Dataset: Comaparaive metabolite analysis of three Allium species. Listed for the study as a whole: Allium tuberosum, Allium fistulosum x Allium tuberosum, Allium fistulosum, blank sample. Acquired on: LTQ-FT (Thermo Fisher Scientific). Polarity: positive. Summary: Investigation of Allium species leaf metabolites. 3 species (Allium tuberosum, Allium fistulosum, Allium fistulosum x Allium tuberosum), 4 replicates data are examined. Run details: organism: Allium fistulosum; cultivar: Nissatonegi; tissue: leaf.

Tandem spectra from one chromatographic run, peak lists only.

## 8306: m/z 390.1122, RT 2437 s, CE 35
m/z 386.775   13%; 375.993   12%; 374.978   40%; 372.351   67%; 371.245   13%; 361.662   11%; 358.766   11%; 332.726   10%; 321.878   29%; 313.892   12%; 307.978   100%; 305.349   9%; 290.680   12%; 165.198   21%

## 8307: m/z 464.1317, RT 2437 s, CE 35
m/z 446.439   51%; 445.732   100%; 440.837   29%; 430.499   24%; 418.140   36%; 409.181   20%; 306.274   20%; 280.951   18%; 209.160   50%; 206.997   18%; 196.221   37%; 195.163   73%; 194.028   20%; 193.027   38%

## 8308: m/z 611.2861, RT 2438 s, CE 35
m/z 579.294   10%; 578.225   29%; 450.267   21%; 449.242   96%; 448.244   41%; 437.182   13%; 436.317   8%; 399.230   19%; 398.261   100%; 397.275   44%; 369.260   10%; 366.258   11%; 196.189   7%; 195.132   13%

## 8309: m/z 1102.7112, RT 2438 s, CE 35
m/z 1084.624   50%; 1083.502   8%; 1044.364   33%; 893.259   11%; 892.400   10%; 666.349   100%; 665.260   88%; 648.322   32%; 647.320   19%; 608.303   9%; 607.272   8%; 486.208   20%; 485.243   20%; 339.243   7%

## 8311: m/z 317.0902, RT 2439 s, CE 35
m/z 308.807   15%; 303.347   10%; 302.314   9%; 298.258   100%; 295.072   12%; 289.180   31%; 280.289   19%; 278.895   12%; 274.136   22%; 273.044   16%; 265.126   9%; 260.990   63%; 253.220   9%; 237.919   13%

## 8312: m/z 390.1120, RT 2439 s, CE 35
m/z 380.943   22%; 376.052   34%; 375.039   40%; 372.373   13%; 362.081   13%; 358.663   30%; 349.202   20%; 343.814   22%; 335.232   11%; 321.999   15%; 308.073   100%; 287.357   13%; 165.072   34%; 137.045   14%

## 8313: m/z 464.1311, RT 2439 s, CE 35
m/z 455.051   17%; 448.393   15%; 446.140   43%; 445.429   24%; 441.885   14%; 422.759   14%; 266.073   14%; 247.253   15%; 239.197   15%; 209.074   33%; 207.969   24%; 196.058   13%; 194.965   100%; 192.992   27%

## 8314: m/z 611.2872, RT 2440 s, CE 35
m/z 579.360   8%; 578.274   29%; 450.254   23%; 449.234   100%; 448.227   39%; 437.163   12%; 436.231   7%; 399.217   17%; 398.233   86%; 397.224   41%; 369.164   7%; 366.239   10%; 196.199   5%; 195.160   13%

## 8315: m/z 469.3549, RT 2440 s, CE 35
m/z 460.521   8%; 454.017   59%; 453.020   100%; 451.200   21%; 437.996   9%; 428.078   29%; 426.012   25%; 424.946   61%; 423.253   12%; 382.201   8%; 368.357   10%; 355.063   21%; 259.268   8%; 216.018   8%

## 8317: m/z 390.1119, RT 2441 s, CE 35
m/z 380.788   42%; 374.794   28%; 372.368   74%; 371.227   31%; 368.039   18%; 362.163   27%; 346.336   30%; 344.202   28%; 334.197   20%; 308.118   100%; 278.975   18%; 262.975   15%; 165.177   28%; 136.930   19%

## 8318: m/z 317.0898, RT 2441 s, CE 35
m/z 309.218   25%; 308.232   15%; 299.220   12%; 298.361   63%; 296.291   48%; 280.165   17%; 279.227   12%; 274.144   43%; 272.882   23%; 271.234   15%; 262.016   31%; 260.970   100%; 233.196   14%; 204.883   18%

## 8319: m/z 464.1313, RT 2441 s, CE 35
m/z 455.952   15%; 446.125   100%; 445.283   45%; 427.152   12%; 423.227   19%; 418.330   18%; 372.114   14%; 334.185   14%; 239.132   12%; 211.135   34%; 208.993   50%; 207.129   26%; 195.164   82%; 192.856   13%

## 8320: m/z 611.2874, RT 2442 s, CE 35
m/z 579.251   9%; 578.298   30%; 450.246   22%; 449.217   100%; 448.243   47%; 437.180   12%; 436.224   7%; 399.207   23%; 398.234   99%; 397.251   43%; 369.214   9%; 366.232   12%; 196.233   7%; 195.088   17%

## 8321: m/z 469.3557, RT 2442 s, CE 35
m/z 454.860   11%; 453.958   79%; 452.953   100%; 451.104   38%; 438.496   11%; 437.171   11%; 428.115   36%; 427.220   11%; 426.030   44%; 425.027   79%; 368.337   15%; 355.149   40%; 338.882   12%; 335.146   11%

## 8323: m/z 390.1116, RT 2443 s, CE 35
m/z 372.166   99%; 371.237   72%; 352.873   23%; 352.169   49%; 349.140   31%; 346.734   21%; 345.977   39%; 344.241   55%; 322.190   25%; 307.946   98%; 251.209   36%; 166.021   24%; 165.123   41%; 164.051   100%

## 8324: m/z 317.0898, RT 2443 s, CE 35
m/z 307.926   61%; 299.019   44%; 298.064   100%; 280.287   22%; 274.100   71%; 273.025   79%; 271.126   14%; 263.105   14%; 262.245   36%; 261.007   95%; 258.217   37%; 252.061   19%; 217.169   25%; 148.158   18%

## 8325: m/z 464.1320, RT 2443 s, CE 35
m/z 448.937   38%; 446.181   84%; 445.306   17%; 418.057   15%; 415.306   21%; 382.681   19%; 332.293   18%; 269.124   16%; 225.120   15%; 209.062   100%; 207.072   17%; 196.080   16%; 195.101   81%; 193.108   25%

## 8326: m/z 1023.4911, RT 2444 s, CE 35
m/z 1005.028   19%; 989.365   30%; 979.649   6%; 977.379   14%; 965.815   11%; 928.846   25%; 908.291   34%; 891.037   100%; 890.370   23%; 836.872   22%; 779.192   7%; 693.383   12%; 681.359   12%; 593.181   13%

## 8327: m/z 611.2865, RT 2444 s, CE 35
m/z 579.281   9%; 578.277   32%; 450.238   22%; 449.242   100%; 448.211   39%; 437.174   12%; 436.195   7%; 399.230   19%; 398.295   95%; 397.280   43%; 369.190   11%; 366.250   12%; 236.137   7%; 195.125   14%

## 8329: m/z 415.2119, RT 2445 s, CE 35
m/z 407.013   11%; 397.189   12%; 396.266   8%; 368.907   52%; 327.197   8%; 295.128   45%; 279.110   9%; 277.056   17%; 271.176   9%; 247.031   14%; 151.157   8%; 133.117   28%; 127.095   9%; 119.140   100%

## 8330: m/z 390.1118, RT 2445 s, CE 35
m/z 380.761   44%; 375.069   11%; 372.129   67%; 371.247   34%; 362.100   39%; 354.140   21%; 349.016   13%; 334.098   16%; 322.050   15%; 308.165   100%; 298.259   13%; 266.218   12%; 165.184   23%; 164.007   66%

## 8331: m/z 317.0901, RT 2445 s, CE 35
m/z 309.087   78%; 301.363   100%; 296.244   24%; 294.811   50%; 289.179   57%; 279.306   23%; 274.739   26%; 273.989   92%; 272.871   19%; 271.184   66%; 262.977   24%; 261.197   93%; 236.735   16%; 233.192   18%

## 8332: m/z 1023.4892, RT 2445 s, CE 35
m/z 967.685   26%; 931.766   46%; 916.183   26%; 890.885   100%; 889.907   37%; 853.846   25%; 790.819   33%; 770.885   85%; 723.613   65%; 693.823   44%; 690.011   54%; 667.071   28%; 615.722   27%; 470.742   22%

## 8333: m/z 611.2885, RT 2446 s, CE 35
m/z 579.263   10%; 578.309   30%; 450.263   20%; 449.234   100%; 448.228   43%; 437.182   13%; 399.236   21%; 398.236   97%; 397.272   42%; 369.223   10%; 368.302   6%; 366.220   12%; 236.142   6%; 195.106   14%

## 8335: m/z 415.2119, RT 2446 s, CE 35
m/z 397.242   13%; 396.167   8%; 368.976   28%; 327.037   5%; 295.174   34%; 279.182   9%; 277.136   16%; 247.130   5%; 151.012   5%; 133.098   17%; 127.022   12%; 119.162   100%; 117.150   5%

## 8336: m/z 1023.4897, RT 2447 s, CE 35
m/z 1023.489   27%; 965.358   46%; 953.498   29%; 921.561   24%; 891.247   100%; 890.643   75%; 871.276   19%; 798.702   63%; 779.939   26%; 779.123   21%; 774.340   22%; 681.536   31%; 616.086   39%; 545.731   26%

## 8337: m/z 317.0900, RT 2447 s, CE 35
m/z 309.700   28%; 308.819   12%; 304.246   20%; 303.114   18%; 299.232   22%; 296.165   13%; 289.010   13%; 281.210   17%; 280.253   18%; 273.131   20%; 261.036   100%; 250.061   14%; 233.290   17%; 135.061   12%

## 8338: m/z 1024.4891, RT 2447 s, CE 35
m/z 1006.747   55%; 985.108   88%; 964.543   55%; 931.826   53%; 892.109   98%; 891.506   100%; 885.549   57%; 877.803   45%; 844.729   96%; 837.075   98%; 736.123   58%; 580.858   82%; 577.749   49%; 417.380   45%

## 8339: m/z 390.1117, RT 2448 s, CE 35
m/z 381.871   22%; 376.107   18%; 372.348   70%; 361.778   27%; 352.060   13%; 344.054   13%; 342.814   21%; 334.969   13%; 334.082   15%; 331.146   16%; 322.148   67%; 308.045   100%; 178.109   14%; 165.128   28%

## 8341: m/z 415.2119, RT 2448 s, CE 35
m/z 396.790   7%; 369.064   14%; 368.245   5%; 295.051   32%; 279.141   8%; 276.940   16%; 259.089   5%; 247.035   8%; 151.085   5%; 133.070   21%; 127.114   11%; 119.110   100%

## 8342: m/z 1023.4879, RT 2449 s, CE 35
m/z 1003.399   63%; 934.492   12%; 921.303   27%; 890.790   100%; 889.690   53%; 778.166   21%; 713.455   25%; 681.407   18%; 680.033   20%; 666.734   52%; 568.147   20%; 556.859   21%; 545.928   29%; 395.232   20%

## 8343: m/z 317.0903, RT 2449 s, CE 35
m/z 299.310   18%; 295.823   23%; 294.103   16%; 289.196   31%; 284.309   18%; 281.159   44%; 276.008   20%; 273.960   38%; 271.323   28%; 261.931   20%; 261.027   100%; 177.157   22%; 176.217   20%; 131.154   25%

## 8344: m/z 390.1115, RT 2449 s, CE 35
m/z 374.998   18%; 373.252   21%; 372.417   100%; 371.213   62%; 354.378   23%; 352.376   23%; 349.182   32%; 343.336   39%; 307.970   82%; 298.172   22%; 297.098   24%; 220.140   33%; 165.139   29%; 164.125   44%

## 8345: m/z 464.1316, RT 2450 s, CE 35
m/z 448.993   18%; 446.376   73%; 445.471   48%; 441.699   17%; 427.899   38%; 426.953   16%; 422.442   17%; 371.955   19%; 226.128   20%; 211.025   17%; 209.113   100%; 208.118   22%; 196.163   17%; 195.127   78%

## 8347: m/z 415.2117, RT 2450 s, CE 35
m/z 397.227   9%; 396.184   9%; 386.448   5%; 368.824   23%; 326.882   10%; 295.037   39%; 279.157   17%; 277.007   19%; 259.047   4%; 247.091   8%; 151.115   6%; 133.132   23%; 127.097   9%; 119.069   100%

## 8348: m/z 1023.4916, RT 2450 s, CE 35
m/z 965.439   27%; 960.661   18%; 891.133   100%; 889.964   38%; 871.433   21%; 779.964   39%; 779.067   70%; 745.321   27%; 681.256   18%; 680.075   34%; 678.078   24%; 667.877   15%; 646.338   33%; 623.827   28%

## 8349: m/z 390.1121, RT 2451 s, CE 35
m/z 376.072   35%; 374.981   20%; 372.200   79%; 371.245   63%; 362.287   23%; 358.228   20%; 335.756   27%; 332.095   23%; 326.185   18%; 321.726   25%; 308.063   100%; 299.058   25%; 165.162   39%; 136.983   27%

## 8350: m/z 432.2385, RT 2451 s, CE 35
m/z 423.488   21%; 416.354   24%; 415.183   39%; 414.208   37%; 413.334   26%; 396.246   18%; 395.488   24%; 386.046   21%; 385.152   20%; 345.013   26%; 344.110   100%; 343.185   56%; 330.204   20%; 278.007   16%

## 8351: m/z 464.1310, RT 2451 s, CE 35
m/z 446.321   100%; 445.348   75%; 422.872   45%; 417.669   21%; 414.352   33%; 382.964   27%; 369.941   38%; 282.209   15%; 227.169   19%; 210.786   17%; 209.178   62%; 196.094   14%; 195.146   98%; 192.877   57%

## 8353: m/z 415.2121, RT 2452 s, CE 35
m/z 397.304   31%; 396.325   13%; 368.990   100%; 326.957   21%; 295.156   74%; 279.150   21%; 277.087   32%; 259.053   15%; 246.977   20%; 151.117   14%; 145.063   10%; 133.004   47%; 127.035   23%; 117.019   10%

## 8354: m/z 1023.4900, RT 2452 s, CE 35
m/z 1005.469   31%; 994.436   82%; 959.530   37%; 954.539   33%; 943.424   50%; 891.085   100%; 869.854   69%; 836.045   44%; 779.169   25%; 770.785   24%; 759.066   52%; 658.644   29%; 612.243   35%; 500.124   25%

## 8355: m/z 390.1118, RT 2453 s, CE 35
m/z 380.698   14%; 374.906   17%; 372.420   40%; 362.002   12%; 352.975   10%; 344.240   16%; 334.056   14%; 330.801   13%; 328.860   10%; 308.017   100%; 288.093   10%; 165.168   18%; 164.076   19%; 135.145   10%

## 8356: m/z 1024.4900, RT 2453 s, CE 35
m/z 1009.593   47%; 1008.730   90%; 1006.950   61%; 1005.987   48%; 992.802   94%; 976.045   30%; 950.445   22%; 895.787   35%; 892.174   29%; 792.167   100%; 746.480   41%; 700.874   25%; 682.076   56%; 567.994   47%

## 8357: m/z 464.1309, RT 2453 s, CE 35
m/z 454.309   39%; 449.663   14%; 446.418   21%; 445.500   51%; 440.297   24%; 422.986   14%; 396.467   18%; 338.901   19%; 269.213   17%; 268.280   26%; 209.120   76%; 208.216   18%; 195.116   100%; 192.969   24%

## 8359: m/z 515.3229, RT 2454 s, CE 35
m/z 501.093   54%; 500.189   8%; 497.120   8%; 486.723   4%; 469.091   100%; 424.954   8%; 384.810   7%

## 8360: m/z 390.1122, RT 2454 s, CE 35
m/z 387.225   15%; 375.999   48%; 374.942   49%; 372.296   100%; 371.039   20%; 349.248   16%; 346.987   16%; 343.414   30%; 333.188   15%; 322.019   19%; 308.094   93%; 276.301   15%; 164.127   19%; 136.879   20%

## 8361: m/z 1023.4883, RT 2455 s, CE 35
m/z 1013.533   41%; 1009.523   56%; 1007.559   37%; 994.889   39%; 951.234   47%; 943.020   58%; 907.098   38%; 892.224   51%; 891.133   100%; 890.295   31%; 872.020   41%; 815.928   58%; 780.075   46%; 389.384   37%

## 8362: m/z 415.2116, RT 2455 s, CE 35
m/z 406.951   12%; 404.335   11%; 397.228   18%; 396.139   18%; 383.820   8%; 368.966   100%; 368.346   23%; 327.023   17%; 295.160   27%; 279.157   7%; 276.991   15%; 271.247   10%; 133.091   18%; 119.089   75%

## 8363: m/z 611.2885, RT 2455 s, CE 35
m/z 579.408   8%; 578.352   34%; 450.267   20%; 449.264   94%; 448.214   39%; 437.208   12%; 436.218   9%; 399.320   13%; 398.266   100%; 397.245   42%; 369.193   10%; 366.253   11%; 196.178   7%; 195.109   13%

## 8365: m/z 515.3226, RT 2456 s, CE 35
m/z 501.040   100%; 500.002   20%; 499.192   6%; 496.948   16%; 486.453   4%; 469.095   98%; 425.906   6%; 424.880   17%; 384.870   17%; 381.252   4%; 249.057   6%

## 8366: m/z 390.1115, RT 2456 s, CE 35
m/z 376.043   11%; 374.947   32%; 372.355   88%; 371.344   41%; 363.198   14%; 362.130   10%; 347.253   11%; 345.935   10%; 343.237   22%; 335.252   13%; 316.303   15%; 307.922   100%; 165.090   26%; 164.031   12%

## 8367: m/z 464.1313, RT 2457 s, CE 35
m/z 454.414   26%; 446.315   53%; 445.298   39%; 422.004   29%; 417.963   25%; 405.226   18%; 380.826   17%; 282.316   19%; 274.277   16%; 209.149   45%; 207.136   21%; 195.062   100%; 194.116   52%; 193.193   27%

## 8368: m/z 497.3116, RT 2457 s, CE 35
m/z 479.391   30%; 461.217   23%; 443.248   29%; 377.240   7%; 369.339   17%; 351.262   17%; 335.342   100%; 333.353   7%; 327.326   8%; 315.330   8%; 303.339   9%; 261.277   20%; 243.285   10%; 159.170   7%

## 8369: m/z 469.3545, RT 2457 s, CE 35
m/z 460.229   13%; 454.017   35%; 452.959   100%; 451.246   20%; 441.419   8%; 436.717   8%; 427.926   25%; 426.026   21%; 424.953   53%; 423.919   11%; 423.152   13%; 388.025   9%; 368.279   9%; 355.036   14%

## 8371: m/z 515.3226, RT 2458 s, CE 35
m/z 501.045   100%; 500.187   25%; 499.100   6%; 497.409   5%; 496.751   15%; 469.136   49%; 426.013   8%; 424.938   14%; 384.913   14%; 248.989   6%

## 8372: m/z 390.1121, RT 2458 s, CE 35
m/z 381.975   32%; 375.131   54%; 372.399   100%; 371.346   75%; 363.384   49%; 354.287   26%; 352.968   29%; 348.327   24%; 335.156   20%; 322.064   23%; 307.988   99%; 282.208   28%; 281.068   22%; 164.134   30%

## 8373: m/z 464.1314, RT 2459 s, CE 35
m/z 455.258   31%; 454.544   41%; 449.148   17%; 448.067   17%; 446.320   55%; 428.104   20%; 422.834   25%; 341.327   18%; 211.075   19%; 209.130   47%; 207.058   20%; 195.069   100%; 194.048   32%; 193.035   38%

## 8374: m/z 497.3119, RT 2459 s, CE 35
m/z 479.285   36%; 461.222   18%; 443.351   21%; 387.368   9%; 369.338   18%; 351.322   16%; 335.273   100%; 333.335   7%; 327.320   7%; 317.294   9%; 261.213   22%; 243.234   8%; 173.124   8%; 161.200   6%

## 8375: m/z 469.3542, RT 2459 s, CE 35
m/z 460.507   12%; 459.877   18%; 454.073   75%; 453.020   100%; 451.010   39%; 428.103   34%; 425.897   56%; 424.953   80%; 422.849   15%; 412.427   11%; 387.827   11%; 382.183   14%; 355.082   24%; 333.113   10%

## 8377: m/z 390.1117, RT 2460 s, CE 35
m/z 375.965   14%; 372.232   60%; 371.257   19%; 354.132   18%; 349.274   16%; 344.198   21%; 321.861   18%; 307.939   100%; 297.999   62%; 281.989   13%; 277.289   20%; 252.306   18%; 165.170   14%; 164.168   12%
